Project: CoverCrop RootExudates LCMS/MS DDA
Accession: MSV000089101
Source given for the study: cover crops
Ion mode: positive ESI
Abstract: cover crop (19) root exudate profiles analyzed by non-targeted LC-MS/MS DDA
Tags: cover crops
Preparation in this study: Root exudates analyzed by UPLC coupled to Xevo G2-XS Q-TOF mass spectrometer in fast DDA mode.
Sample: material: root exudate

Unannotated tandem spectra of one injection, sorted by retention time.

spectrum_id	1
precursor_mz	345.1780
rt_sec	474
58.066 0.153
105.070 0.426
133.060 0.281
133.068 0.755
133.077 0.362
203.115 0.106
212.230 0.416
212.241 1.000
216.995 0.142
219.098 0.125
243.113 0.128
287.155 0.117
327.208 0.114
345.174 0.169
//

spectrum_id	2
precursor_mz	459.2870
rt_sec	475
119.085 0.322
171.111 0.459
184.136 0.290
241.164 0.322
255.098 0.295
271.170 0.295
275.163 0.612
287.206 0.317
395.289 0.344
413.308 0.520
441.304 1.000
441.326 0.309
442.305 0.377
459.285 0.568
//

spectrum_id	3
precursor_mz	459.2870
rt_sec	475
109.068 0.577
199.112 0.543
242.160 0.466
253.157 0.533
320.827 0.766
333.136 0.488
334.179 0.577
375.236 0.466
381.278 0.732
419.158 1.000
419.219 0.588
441.286 0.475
441.302 0.535
442.313 0.965
//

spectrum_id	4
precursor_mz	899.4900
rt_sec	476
193.059 0.014
420.224 0.014
462.256 0.010
487.297 0.010
595.341 0.011
699.070 0.010
797.464 0.011
807.223 0.014
811.905 0.011
825.370 0.018
854.422 0.013
861.444 0.013
883.243 0.014
899.482 1.000
//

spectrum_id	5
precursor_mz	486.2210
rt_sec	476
201.169 0.335
341.208 1.000
341.222 0.264
342.217 0.356
367.190 0.343
367.205 0.484
443.160 0.264
445.172 0.243
445.244 0.250
450.235 0.347
451.348 0.230
468.203 0.249
468.256 0.233
469.204 0.410
//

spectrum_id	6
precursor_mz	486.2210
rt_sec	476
163.154 0.394
175.074 0.613
229.128 0.343
274.230 0.379
341.205 0.907
341.224 0.795
357.156 0.445
367.185 0.754
391.268 0.715
445.156 0.343
446.168 0.569
449.231 0.328
468.196 1.000
468.232 0.328
//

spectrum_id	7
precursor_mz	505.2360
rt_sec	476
133.065 0.060
159.083 0.149
173.060 1.000
174.067 0.085
331.191 0.323
332.215 0.061
383.225 0.190
399.208 0.124
399.224 0.135
411.218 0.399
411.236 0.142
412.216 0.081
477.263 0.285
487.251 0.106
//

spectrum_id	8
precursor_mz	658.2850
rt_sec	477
173.063 0.215
315.211 0.046
331.185 0.038
399.209 0.085
399.226 0.090
411.206 0.039
411.227 0.086
412.223 0.032
477.268 0.263
478.265 0.111
505.260 1.000
506.265 0.327
507.275 0.041
658.276 0.044
//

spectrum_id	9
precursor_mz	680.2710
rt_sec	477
259.898 0.054
348.084 1.000
349.077 0.071
349.094 0.085
355.196 0.073
424.227 0.060
501.265 0.184
502.263 0.065
527.240 0.159
553.273 0.090
640.174 0.082
643.159 0.136
644.372 0.054
663.414 0.139
//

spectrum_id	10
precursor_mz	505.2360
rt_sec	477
133.064 0.132
173.058 1.000
173.068 0.908
331.200 0.444
365.217 0.094
383.216 0.093
383.233 0.183
399.218 0.342
411.218 0.461
412.218 0.113
447.283 0.076
465.311 0.084
477.267 0.483
478.271 0.111
//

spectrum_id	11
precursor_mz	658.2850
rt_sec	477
109.104 0.054
173.062 0.506
174.068 0.061
331.191 0.151
357.208 0.094
399.216 0.135
411.214 0.189
412.221 0.081
477.263 0.289
487.255 0.071
505.253 1.000
505.272 0.594
506.256 0.203
506.277 0.374
//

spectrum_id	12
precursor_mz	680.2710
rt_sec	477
221.159 0.054
332.968 0.047
348.090 1.000
355.183 0.091
366.136 0.062
421.720 0.109
501.263 0.207
501.289 0.074
527.229 0.070
527.251 0.073
528.241 0.111
530.227 0.077
554.174 0.059
577.193 0.080
//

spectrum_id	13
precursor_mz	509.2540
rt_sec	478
146.065 0.513
219.114 0.438
316.080 0.281
323.119 0.253
445.285 0.274
448.211 1.000
449.238 0.739
456.763 0.281
469.204 0.267
469.288 0.687
469.304 0.356
469.329 0.596
492.287 0.411
509.252 0.702
//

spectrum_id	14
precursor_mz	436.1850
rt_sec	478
119.092 0.443
135.122 1.000
141.098 0.582
167.119 0.633
187.116 0.683
223.152 0.696
234.069 0.418
255.085 0.646
303.833 0.468
318.215 0.430
333.159 0.493
335.260 0.418
337.086 0.481
395.274 0.519
//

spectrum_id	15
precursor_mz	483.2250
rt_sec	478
101.059 1.000
101.066 0.333
203.117 0.202
209.073 0.272
209.086 0.316
223.151 0.216
227.034 0.235
328.126 0.202
340.193 0.296
342.088 0.202
407.254 0.207
425.718 0.625
438.223 0.221
448.247 0.352
//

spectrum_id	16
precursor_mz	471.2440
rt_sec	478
135.118 0.052
266.183 0.048
307.153 0.142
315.142 0.059
323.171 0.074
327.140 0.054
331.175 0.079
351.143 1.000
352.145 0.134
352.164 0.062
359.201 0.049
427.180 0.052
428.193 0.056
471.249 0.052
//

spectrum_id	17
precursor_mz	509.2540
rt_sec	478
151.089 0.782
156.095 0.386
169.030 0.347
189.139 0.673
279.099 0.436
338.173 0.426
386.823 0.525
448.184 0.376
448.220 1.000
465.285 0.376
468.300 0.376
469.294 0.699
469.311 0.603
491.270 0.619
//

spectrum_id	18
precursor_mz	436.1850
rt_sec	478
91.058 0.410
206.118 0.627
209.122 0.446
210.113 0.374
219.106 0.386
255.191 0.446
256.263 0.675
264.239 0.446
291.153 0.410
291.175 0.446
348.120 0.434
378.296 0.434
395.216 1.000
419.261 0.542
//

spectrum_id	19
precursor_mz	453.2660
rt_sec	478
107.047 0.591
133.089 0.507
229.154 0.986
235.159 0.634
237.129 0.507
269.109 0.577
309.184 0.507
353.186 1.000
355.208 0.606
373.227 0.634
391.318 0.521
412.189 0.577
436.192 0.493
436.216 0.521
//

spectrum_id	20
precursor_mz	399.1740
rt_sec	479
114.130 0.345
189.096 0.423
225.162 0.338
260.139 0.352
267.125 0.866
283.126 1.000
297.131 0.528
318.122 0.352
325.107 0.345
337.185 0.514
345.197 0.415
359.227 0.423
381.307 0.542
399.174 0.796
//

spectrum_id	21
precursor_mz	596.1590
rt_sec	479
149.023 0.198
167.044 0.032
189.056 0.034
207.068 1.000
208.070 0.041
234.188 0.032
334.051 0.032
355.078 0.059
413.125 0.125
421.144 0.047
539.302 0.031
555.249 0.038
561.124 0.039
561.144 0.069
//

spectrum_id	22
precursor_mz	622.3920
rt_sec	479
134.061 0.859
135.058 0.055
136.075 0.098
149.023 0.059
152.072 1.000
207.074 0.088
207.177 0.106
223.139 0.057
229.053 0.060
299.973 0.068
417.054 0.060
453.339 0.171
457.161 0.057
622.390 0.223
//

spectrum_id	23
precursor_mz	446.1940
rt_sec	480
121.105 0.565
130.088 0.624
140.072 0.364
145.112 0.429
243.141 0.459
269.202 0.703
328.200 0.539
344.125 0.364
347.191 0.448
372.222 0.442
400.215 1.000
411.199 0.389
428.294 0.571
429.237 0.624
//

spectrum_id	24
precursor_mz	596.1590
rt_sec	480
143.043 0.035
149.026 0.355
207.065 1.000
207.078 0.154
208.076 0.054
298.061 0.033
353.665 0.034
355.088 0.085
389.193 0.031
413.130 0.262
414.123 0.048
540.255 0.049
561.138 0.046
562.146 0.033
//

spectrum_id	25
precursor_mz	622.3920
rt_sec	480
106.070 0.069
123.123 0.048
134.062 1.000
135.064 0.126
150.059 0.057
152.071 0.922
227.173 0.040
229.046 0.057
237.116 0.040
435.322 0.053
453.331 0.111
457.284 0.049
539.268 0.052
577.245 0.074
//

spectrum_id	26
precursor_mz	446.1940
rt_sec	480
109.109 0.791
112.074 1.000
119.088 0.762
130.087 0.600
158.075 0.438
215.148 0.476
243.141 0.580
268.135 0.619
269.187 0.514
271.218 0.428
354.211 0.990
411.280 0.581
411.301 0.618
428.210 0.590
//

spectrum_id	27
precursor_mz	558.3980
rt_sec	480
101.118 0.222
115.078 0.222
117.090 1.000
117.098 0.471
175.133 0.922
175.144 0.215
176.151 0.200
202.105 0.411
337.178 0.185
356.226 0.369
391.191 0.237
490.909 0.185
506.346 0.222
558.401 0.206
//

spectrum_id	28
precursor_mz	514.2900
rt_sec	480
100.110 1.000
100.116 0.708
119.085 0.299
223.071 0.320
275.209 0.431
291.117 0.382
308.156 0.327
335.190 0.382
350.280 0.264
361.239 0.250
429.300 0.306
474.239 0.493
487.280 0.341
514.289 0.347
//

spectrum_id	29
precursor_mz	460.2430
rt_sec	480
107.088 0.068
119.082 0.199
119.090 1.000
120.090 0.120
123.122 0.057
129.061 0.093
135.080 0.172
147.073 0.091
281.143 0.057
291.202 0.069
373.179 0.074
420.201 0.088
442.293 0.056
442.369 0.068
//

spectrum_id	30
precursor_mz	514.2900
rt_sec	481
100.112 0.874
119.092 1.000
133.107 0.181
167.039 0.302
187.104 0.211
215.142 0.199
338.168 0.247
383.179 0.181
385.160 0.199
388.047 0.241
411.222 0.187
443.332 0.386
461.273 0.332
496.286 0.229
//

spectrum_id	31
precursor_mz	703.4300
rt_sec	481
189.172 0.118
191.181 0.155
207.172 0.081
231.136 0.071
397.088 0.067
435.337 0.076
453.316 0.064
453.334 0.063
567.371 0.068
585.379 1.000
586.383 0.370
586.406 0.075
603.391 0.552
604.391 0.210
//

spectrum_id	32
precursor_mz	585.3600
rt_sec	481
103.079 0.431
113.114 0.293
145.100 0.282
171.118 0.276
189.165 1.000
213.131 0.322
231.133 0.351
231.146 0.300
259.215 0.437
435.335 0.425
527.313 0.362
545.282 0.339
567.367 0.845
585.354 0.836
//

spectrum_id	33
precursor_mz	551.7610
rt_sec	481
83.085 0.119
116.051 0.130
134.062 0.704
152.070 1.000
153.084 0.148
191.153 0.170
299.143 0.133
340.173 0.156
427.236 0.133
437.121 0.167
457.197 0.126
511.310 0.237
511.355 0.137
512.278 0.119
//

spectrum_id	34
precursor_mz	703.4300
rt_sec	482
173.064 0.092
189.164 0.180
191.183 0.118
435.329 0.118
453.346 0.125
567.360 0.130
567.382 0.088
568.383 0.089
585.380 1.000
586.382 0.277
603.381 0.302
603.404 0.121
604.390 0.303
703.434 0.174
//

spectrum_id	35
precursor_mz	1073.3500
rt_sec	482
421.176 0.034
584.176 0.022
652.364 0.021
684.111 0.034
717.742 0.021
815.778 0.025
837.789 0.028
931.360 0.036
970.958 0.038
973.787 0.021
1029.322 0.022
1056.239 0.023
1059.011 0.033
1073.335 1.000
//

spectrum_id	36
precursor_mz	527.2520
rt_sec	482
112.113 0.517
215.101 0.810
266.084 0.914
290.117 0.534
308.188 0.621
320.307 0.569
376.167 0.983
385.773 0.517
441.068 0.517
471.285 0.534
487.304 0.707
493.312 0.896
509.270 0.517
510.237 1.000
//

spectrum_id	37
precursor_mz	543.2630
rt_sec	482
120.045 0.098
133.084 0.125
187.073 0.107
189.153 0.119
209.141 0.107
327.713 0.154
332.906 0.178
387.193 0.353
424.840 0.107
429.154 0.193
462.712 0.134
514.269 0.157
514.761 0.128
543.268 1.000
//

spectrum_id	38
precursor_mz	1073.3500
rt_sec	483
283.137 0.730
347.095 0.568
527.249 0.595
713.380 0.595
739.138 0.649
876.174 0.568
888.154 0.757
896.721 0.514
972.919 0.649
1001.527 0.649
1013.944 0.540
1015.013 1.000
1015.406 0.649
1071.176 0.865
//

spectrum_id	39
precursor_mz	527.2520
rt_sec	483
281.146 0.392
287.220 0.745
305.168 0.382
344.190 0.422
405.212 0.382
414.019 0.441
415.169 0.353
426.862 0.333
440.137 0.353
467.294 1.000
468.212 0.338
469.234 0.441
486.212 0.775
486.295 0.461
//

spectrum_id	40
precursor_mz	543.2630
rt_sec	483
144.070 0.571
215.158 1.000
218.163 0.403
275.201 0.455
285.132 0.364
299.111 0.364
358.081 0.429
359.176 0.390
379.676 0.442
391.176 0.883
391.327 0.922
454.243 0.377
508.347 0.429
525.329 0.740
//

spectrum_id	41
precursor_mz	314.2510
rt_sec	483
107.091 0.336
124.009 0.369
132.043 0.435
137.141 1.000
152.076 0.410
190.159 0.344
193.092 0.476
214.151 0.332
224.159 0.582
226.101 0.360
242.198 0.426
253.149 0.426
258.221 0.500
269.185 0.369
//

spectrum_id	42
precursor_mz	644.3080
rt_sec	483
123.117 0.076
159.083 0.382
173.058 0.139
334.211 0.070
347.366 0.111
428.282 0.069
447.300 0.068
463.281 0.140
464.289 0.102
473.262 0.621
474.280 0.170
491.277 1.000
492.287 0.259
644.299 0.148
//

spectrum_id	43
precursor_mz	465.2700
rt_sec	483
162.109 0.172
221.035 0.211
223.148 0.206
224.081 0.167
237.104 0.241
283.118 0.161
330.664 0.172
335.191 0.239
383.251 0.211
384.216 0.178
405.228 0.426
407.223 0.345
424.225 0.323
465.276 1.000
//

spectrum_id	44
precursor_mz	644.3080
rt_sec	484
154.051 0.217
159.077 0.121
159.086 0.276
303.188 0.111
333.204 0.146
353.100 0.113
386.251 0.129
463.285 0.287
473.269 0.742
473.285 0.215
491.280 1.000
492.284 0.323
492.303 0.119
601.849 0.167
//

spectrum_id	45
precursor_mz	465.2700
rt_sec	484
134.092 0.458
152.115 0.431
165.081 1.000
183.119 0.541
207.069 0.653
210.157 0.569
237.106 0.528
251.191 0.444
259.182 0.514
283.124 0.569
299.883 0.472
375.228 0.778
385.105 0.403
387.175 0.472
//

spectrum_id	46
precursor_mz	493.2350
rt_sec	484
141.112 0.037
270.215 0.035
385.200 1.000
386.202 0.227
452.202 0.029
//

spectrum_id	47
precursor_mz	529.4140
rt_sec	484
121.059 0.235
203.158 0.119
263.020 0.130
265.157 0.176
302.251 1.000
303.260 0.225
328.080 0.119
339.100 0.123
397.305 0.126
415.182 0.151
428.250 0.165
486.343 0.211
490.164 0.151
511.349 0.172
//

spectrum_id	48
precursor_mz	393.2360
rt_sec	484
185.089 0.376
243.139 0.270
251.184 0.433
255.158 0.673
268.260 0.333
290.248 0.603
293.217 0.348
307.166 0.305
327.887 0.702
335.214 0.475
336.221 0.369
336.237 0.355
353.174 1.000
375.240 0.326
//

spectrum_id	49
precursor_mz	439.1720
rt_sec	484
151.116 0.242
161.098 0.246
163.151 0.184
187.115 0.237
197.137 0.328
199.113 0.184
233.133 0.362
257.126 0.295
266.812 0.188
283.130 0.271
336.286 0.198
355.241 0.246
366.177 0.256
399.201 1.000
//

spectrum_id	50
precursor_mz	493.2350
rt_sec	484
385.198 1.000
385.222 0.131
386.203 0.165
//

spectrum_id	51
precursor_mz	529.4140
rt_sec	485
203.057 0.168
207.068 0.174
302.251 1.000
323.164 0.267
323.656 0.323
366.201 0.248
428.253 0.205
431.310 0.310
473.315 0.186
489.180 0.174
491.265 0.205
511.322 0.186
511.426 0.472
525.290 0.286
//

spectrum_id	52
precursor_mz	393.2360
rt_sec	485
126.050 0.303
126.057 0.298
251.178 0.290
253.181 0.177
268.264 0.415
281.059 0.254
335.225 0.337
335.239 0.266
335.305 1.000
353.169 0.227
353.181 0.566
358.160 0.202
377.280 0.185
393.234 0.882
//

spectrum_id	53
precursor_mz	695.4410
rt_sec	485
89.064 0.377
282.160 0.530
309.155 0.327
385.167 0.480
409.653 0.347
451.231 0.377
489.112 0.255
490.151 0.275
495.298 0.765
519.250 0.429
536.302 0.337
590.246 0.357
598.324 0.306
678.296 1.000
//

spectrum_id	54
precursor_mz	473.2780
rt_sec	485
109.076 0.177
119.087 0.199
186.017 0.210
206.052 0.703
207.055 0.240
237.168 0.173
265.131 0.192
268.268 1.000
273.119 0.166
288.947 0.354
335.302 0.251
386.969 0.151
432.180 0.243
433.219 0.141
//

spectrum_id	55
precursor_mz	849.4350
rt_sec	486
147.109 0.426
226.123 0.257
298.799 0.169
303.086 0.169
309.060 0.203
436.208 1.000
437.161 0.196
437.212 0.324
716.906 0.182
723.056 0.399
773.283 0.291
775.863 0.189
812.327 0.182
815.537 0.412
//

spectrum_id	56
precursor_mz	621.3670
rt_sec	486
85.066 0.131
134.061 0.225
134.070 0.195
152.073 0.237
153.066 0.179
330.215 0.128
372.142 0.120
395.156 0.125
561.336 0.120
581.253 0.289
581.301 0.170
603.377 0.128
603.456 0.100
621.376 1.000
//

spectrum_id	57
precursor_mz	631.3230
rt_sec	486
133.083 0.655
243.185 0.770
325.272 0.705
357.351 0.934
371.134 0.541
383.057 0.606
419.199 0.590
430.115 0.606
441.754 0.590
501.178 0.574
523.920 0.983
535.801 0.983
589.998 0.951
614.433 1.000
//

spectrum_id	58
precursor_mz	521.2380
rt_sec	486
79.053 0.251
144.081 0.314
165.057 0.259
193.098 0.439
287.106 0.259
319.136 0.322
403.983 0.267
423.204 0.282
468.333 0.329
480.234 0.298
481.264 0.306
481.305 0.518
481.324 0.361
521.236 1.000
//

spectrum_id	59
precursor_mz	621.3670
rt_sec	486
113.101 0.483
134.058 1.000
134.066 0.514
152.072 0.511
153.069 0.400
153.077 0.464
278.118 0.371
507.249 0.427
517.158 0.409
581.243 0.805
581.264 0.836
586.342 0.427
603.322 0.381
607.624 0.316
//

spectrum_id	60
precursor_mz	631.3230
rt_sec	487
107.094 0.034
184.104 0.032
219.104 0.037
227.082 0.032
229.754 0.044
289.169 0.060
318.767 0.042
411.203 0.065
564.798 0.049
572.297 0.031
598.208 0.031
613.231 0.034
613.342 0.033
631.327 1.000
//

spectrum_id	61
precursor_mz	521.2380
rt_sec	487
191.147 0.413
255.091 0.362
301.151 0.550
312.213 0.425
325.078 0.500
351.166 0.350
368.143 0.425
381.122 0.400
415.173 0.500
481.284 1.000
483.312 0.613
492.249 0.792
496.168 0.387
502.266 0.687
//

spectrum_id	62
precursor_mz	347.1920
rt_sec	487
111.083 0.759
122.029 0.685
171.093 0.629
173.107 1.000
173.128 0.926
187.089 0.704
189.097 0.796
205.135 0.981
206.118 0.704
213.130 0.833
224.103 0.648
225.122 0.741
278.151 0.648
279.100 0.611
//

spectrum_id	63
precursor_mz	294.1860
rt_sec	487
93.068 0.418
95.092 1.000
105.033 0.505
120.094 0.384
130.074 0.538
141.092 0.407
143.089 0.450
151.040 0.407
199.044 0.626
222.126 0.549
236.062 0.428
239.272 0.549
249.161 0.407
280.209 0.494
//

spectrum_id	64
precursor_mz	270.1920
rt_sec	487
80.062 0.285
184.108 0.345
185.122 0.732
186.125 0.414
199.150 0.371
212.151 0.457
213.150 0.319
224.158 0.310
227.166 1.000
228.005 0.595
228.167 0.465
242.183 0.345
252.172 0.577
252.183 0.846
//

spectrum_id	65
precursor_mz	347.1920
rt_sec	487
111.080 0.336
111.093 0.568
158.080 0.274
162.026 0.295
163.087 0.274
171.118 0.349
180.155 0.370
187.113 0.329
189.098 1.000
200.156 0.315
203.014 0.349
245.203 0.644
259.135 0.281
277.154 0.329
//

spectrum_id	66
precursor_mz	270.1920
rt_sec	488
91.051 0.304
131.090 0.648
141.098 0.642
159.079 0.400
170.011 0.608
181.090 0.336
184.107 0.296
184.115 0.298
185.118 0.744
199.137 0.608
213.149 0.784
252.173 1.000
253.179 0.744
254.093 0.536
//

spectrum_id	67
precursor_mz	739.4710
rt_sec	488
130.091 0.389
265.107 0.389
319.217 1.000
321.245 0.541
333.213 0.583
359.673 0.611
368.182 0.541
484.591 0.430
507.175 0.597
550.273 0.486
582.281 0.458
590.297 0.569
610.178 0.611
703.428 0.583
//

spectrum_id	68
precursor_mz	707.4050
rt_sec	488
189.157 0.053
191.177 0.078
191.187 0.052
335.195 0.051
339.211 0.063
339.226 0.069
435.321 0.074
435.342 0.075
451.777 0.036
557.360 0.036
567.363 0.050
585.380 1.000
586.383 0.373
700.316 0.035
//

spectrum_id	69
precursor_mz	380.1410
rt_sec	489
152.079 0.592
211.151 0.566
225.165 0.425
237.167 1.000
238.175 0.612
239.177 0.731
251.183 0.964
279.175 0.947
280.130 0.461
291.179 0.557
305.154 0.857
336.189 0.435
336.206 0.643
339.197 0.835
//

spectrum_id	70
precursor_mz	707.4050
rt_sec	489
189.162 0.072
189.172 0.098
191.175 0.061
191.185 0.095
201.169 0.055
231.137 0.063
339.220 0.066
417.313 0.045
435.322 0.086
567.375 0.076
568.383 0.047
585.374 1.000
586.384 0.291
699.415 0.043
//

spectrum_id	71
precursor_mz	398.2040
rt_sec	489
105.069 0.453
159.119 0.344
161.131 0.417
166.088 0.563
187.148 0.408
210.111 1.000
227.180 0.797
255.173 0.521
270.146 0.364
327.137 0.483
336.198 0.423
354.206 0.461
357.204 0.706
370.236 0.768
//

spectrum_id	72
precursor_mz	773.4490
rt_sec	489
134.060 0.315
135.065 0.133
136.068 0.055
152.073 0.596
153.072 0.064
153.080 0.057
154.073 0.160
154.082 0.082
495.258 0.071
495.286 0.103
586.386 0.074
657.404 0.099
768.318 0.066
773.456 1.000
//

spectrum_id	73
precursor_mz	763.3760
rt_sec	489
101.058 0.048
375.185 0.073
560.653 0.079
575.299 0.053
588.201 0.130
594.573 0.064
609.819 0.048
644.267 0.053
685.376 0.048
692.303 0.081
722.347 0.057
729.468 0.059
741.064 0.057
763.372 1.000
//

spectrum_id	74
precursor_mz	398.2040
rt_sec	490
105.071 0.963
166.088 0.739
169.103 0.469
173.132 0.464
187.148 0.559
201.164 0.525
210.112 0.871
227.182 1.000
237.169 0.513
255.170 0.463
327.135 0.489
336.193 0.539
354.207 0.651
357.203 0.504
//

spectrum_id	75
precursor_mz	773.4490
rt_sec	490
134.059 0.351
135.070 0.157
152.072 0.497
153.074 0.186
153.082 0.090
301.094 0.103
495.268 0.403
495.289 0.076
496.277 0.182
501.071 0.083
575.402 0.081
755.459 0.094
766.369 0.078
773.454 1.000
//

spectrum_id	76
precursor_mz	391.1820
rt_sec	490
119.083 0.542
149.095 0.627
163.081 0.542
169.104 0.644
189.158 0.610
240.042 0.491
243.135 0.627
253.108 0.491
275.202 0.475
290.197 0.966
318.183 0.542
319.198 0.593
336.162 0.695
350.174 1.000
//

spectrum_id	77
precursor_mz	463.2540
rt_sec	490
123.086 0.618
183.079 0.313
205.019 0.577
217.093 0.280
255.106 0.321
261.155 0.264
274.155 0.223
335.133 0.423
363.297 0.330
381.177 0.313
423.185 0.609
427.217 0.231
446.299 0.247
463.250 1.000
//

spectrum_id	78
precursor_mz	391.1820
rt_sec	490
165.083 0.191
170.053 0.191
171.072 0.160
173.093 0.144
209.081 0.232
219.133 0.144
225.032 0.139
243.099 0.217
243.137 1.000
253.110 0.294
274.150 0.144
332.196 0.165
334.172 0.237
351.179 0.232
//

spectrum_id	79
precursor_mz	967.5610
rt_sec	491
485.943 0.121
495.272 1.000
495.299 0.102
496.268 0.167
496.290 0.613
496.316 0.077
620.290 0.069
672.837 0.072
701.289 0.100
796.010 0.046
813.395 0.047
818.992 0.092
903.489 0.046
927.376 0.059
//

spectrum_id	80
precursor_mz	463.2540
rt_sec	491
81.072 0.500
105.074 1.000
177.096 0.481
217.113 0.537
249.169 0.592
295.112 0.444
317.205 0.463
323.810 0.944
347.142 0.518
419.141 0.500
423.204 0.685
423.229 0.555
431.267 0.666
445.256 0.740
//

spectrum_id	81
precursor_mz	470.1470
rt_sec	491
109.106 0.452
145.100 0.315
195.080 0.589
214.136 0.312
255.231 0.308
281.231 0.335
307.155 0.363
351.140 1.000
355.088 0.548
393.281 0.335
430.714 0.596
433.306 0.507
434.249 0.308
453.351 0.425
//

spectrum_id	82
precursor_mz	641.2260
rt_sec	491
125.105 0.058
322.079 0.057
428.289 0.080
444.103 0.042
444.132 1.000
444.200 0.044
445.129 0.119
445.146 0.126
466.071 0.041
471.712 0.044
542.280 0.054
552.139 0.041
595.477 0.041
613.318 0.054
//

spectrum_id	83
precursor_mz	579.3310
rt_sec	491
173.134 0.369
187.162 1.000
261.136 0.400
262.043 0.369
326.145 0.462
355.075 0.369
355.198 0.385
367.841 0.862
373.212 0.400
419.172 0.446
451.209 0.431
492.212 0.400
501.090 0.385
538.316 0.462
//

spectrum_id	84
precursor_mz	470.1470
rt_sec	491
113.104 0.552
172.130 0.771
215.187 0.567
217.120 1.000
231.141 0.610
242.049 0.712
271.214 0.552
291.194 0.538
393.268 0.581
429.186 0.538
450.127 0.538
452.254 0.538
453.158 0.625
453.257 0.727
//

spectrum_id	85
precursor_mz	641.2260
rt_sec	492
69.073 0.047
134.065 0.070
152.068 0.052
173.058 0.054
293.254 0.046
323.211 0.052
381.078 0.051
396.692 0.047
444.135 1.000
444.221 0.067
445.123 0.054
462.148 0.078
581.291 0.072
624.266 0.044
//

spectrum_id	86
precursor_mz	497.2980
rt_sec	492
89.069 0.395
100.113 0.579
114.093 0.408
133.087 0.513
147.044 0.592
193.056 0.500
283.075 0.474
294.996 0.355
316.292 0.500
399.205 0.421
410.217 0.395
435.249 0.395
479.280 1.000
489.263 0.395
//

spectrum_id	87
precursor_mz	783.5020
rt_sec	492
99.050 0.022
213.163 0.023
432.059 0.036
479.327 0.029
634.407 0.026
657.343 0.034
659.182 0.041
671.640 0.027
676.788 0.023
725.267 0.021
740.818 0.041
742.405 0.029
749.412 0.027
783.504 1.000
//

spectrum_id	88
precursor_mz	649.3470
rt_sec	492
177.117 0.267
217.125 0.238
258.947 0.209
327.145 0.303
353.137 0.354
399.788 0.310
461.105 0.216
526.958 0.281
531.278 0.267
545.975 0.209
591.332 0.224
612.393 0.505
638.001 0.281
649.356 1.000
//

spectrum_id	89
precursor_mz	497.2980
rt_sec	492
147.117 0.900
184.105 0.500
187.156 0.617
263.142 0.517
283.172 0.917
291.197 0.900
360.187 0.533
434.245 1.000
436.294 0.500
450.112 0.567
453.267 0.500
457.269 0.600
461.289 0.550
481.226 0.633
//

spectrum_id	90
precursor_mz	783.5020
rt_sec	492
152.071 0.057
218.140 0.034
297.191 0.040
301.076 0.051
373.205 0.017
488.164 0.037
550.209 0.017
696.518 0.029
699.314 0.027
700.310 0.018
705.370 0.028
734.232 0.049
747.526 0.020
783.500 1.000
//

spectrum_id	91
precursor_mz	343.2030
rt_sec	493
84.963 0.414
147.989 0.460
160.039 0.345
163.108 1.000
165.129 0.333
185.138 0.437
197.047 0.529
214.117 0.322
256.128 0.356
256.202 0.345
259.076 0.483
303.183 0.368
303.246 0.356
325.271 0.322
//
